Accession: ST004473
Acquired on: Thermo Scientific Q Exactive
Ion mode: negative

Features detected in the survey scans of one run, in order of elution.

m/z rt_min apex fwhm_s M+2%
162.842 7.05 1.3e6 6 -
164.840 7.05 1.2e6 5 -
231.087 7.05 4.6e5 21 -
90.019 7.05 4.6e5 34 -
203.056 7.05 3.0e5 15 -
128.999 7.05 2.4e5 18 -
220.971 7.05 2.1e5 6 -
271.192 7.05 2.0e5 15 -
165.837 7.05 1.9e5 7 -
318.165 7.05 1.9e5 6 -
204.043 7.06 8.2e5 8 -
168.832 7.06 2.0e5 6 -
261.098 7.06 1.8e5 19 -
150.056 7.06 6.0e5 10 -
167.066 7.06 4.6e5 61 -
206.040 7.06 2.8e5 8 -
263.114 7.06 2.7e5 6 -
295.059 7.06 2.4e5 8 -
317.162 7.07 9.9e5 6 -
166.835 7.07 5.1e5 5 -
256.040 7.07 4.8e5 8 -
106.041 7.07 4.3e5 1 -
152.884 7.07 2.9e5 13 -
175.025 7.07 2.9e5 10 -
168.914 7.07 2.2e5 11 -
74.025 7.07 3.3e5 7 -
256.119 7.07 2.4e5 6 -
150.887 7.07 2.2e5 15 -
235.072 7.08 2.0e5 10 -
276.978 7.08 1.9e5 7 -
224.068 7.08 1.2e6 8 -
272.035 7.08 3.1e5 7 -
157.908 7.08 3.0e5 6 -
135.045 7.08 2.5e5 208 -
319.140 7.08 2.3e5 15 -
243.124 7.08 2.2e5 17 -
268.801 7.08 1.9e5 19 -
194.956 7.08 1.9e5 20 -
293.014 7.08 1.9e5 6 -
94.965 7.09 5.9e5 22 -
322.077 7.09 4.3e5 5 -
105.038 7.09 3.9e5 58 -
227.087 7.09 2.8e5 38 -
118.970 7.09 7.4e5 24 -
155.911 7.09 3.8e5 6 -
122.061 7.09 3.4e5 8 -
259.023 7.09 1.8e5 9 -
180.078 7.09 1.8e5 8 -
243.062 7.10 1.0e6 17 -
119.947 7.10 7.7e5 44 -
256.236 7.10 6.4e5 69 -
192.959 7.10 5.9e5 33 -
101.061 7.10 5.8e5 112 -
247.082 7.10 5.1e5 10 -
191.020 7.10 4.7e5 11 -
243.087 7.10 3.0e5 20 -
225.017 7.10 2.8e5 7 -
192.030 7.10 2.7e5 12 -
231.124 7.10 2.1e5 13 -
281.043 7.10 2.1e5 11 -
273.098 7.10 1.9e5 16 -
114.020 7.10 1.8e5 63 -
329.990 7.10 1.8e5 7 -
134.047 7.10 1.4e6 23 -
261.055 7.10 7.5e5 8 -
85.029 7.10 7.5e5 12 -
182.930 7.10 7.2e5 7 46
98.025 7.10 5.2e5 25 -
229.072 7.10 4.7e5 12 -
281.249 7.10 4.4e5 69 -
234.048 7.10 3.3e5 9 -
132.954 7.10 3.3e5 20 -
257.103 7.10 2.8e5 22 -
327.993 7.10 2.6e5 7 -
113.024 7.10 2.5e5 84 -
260.044 7.10 2.2e5 6 -
245.103 7.10 2.1e5 20 -
257.140 7.10 2.1e5 13 -
301.202 7.10 2.0e5 18 -
268.997 7.10 1.8e5 11 -
173.009 7.11 6.3e5 15 -
228.009 7.11 4.2e5 14 -
259.082 7.11 2.4e5 18 -
287.964 7.11 2.4e5 6 -
223.025 7.11 2.2e5 9 -
297.032 7.11 2.0e5 8 -
294.032 7.11 1.3e6 8 38
97.029 7.11 1.0e6 7 -
99.009 7.11 7.9e5 24 -
173.004 7.11 4.6e5 12 -
217.072 7.11 4.1e5 19 -
209.989 7.11 2.1e5 11 -
226.012 7.12 1.1e6 15 -
221.034 7.12 8.5e5 13 -
309.043 7.12 8.2e5 8 -
195.007 7.12 3.3e5 6 -
121.944 7.12 2.9e5 45 -
136.052 7.12 2.3e5 29 -
245.067 7.12 2.2e5 13 -
175.001 7.12 1.8e5 7 -
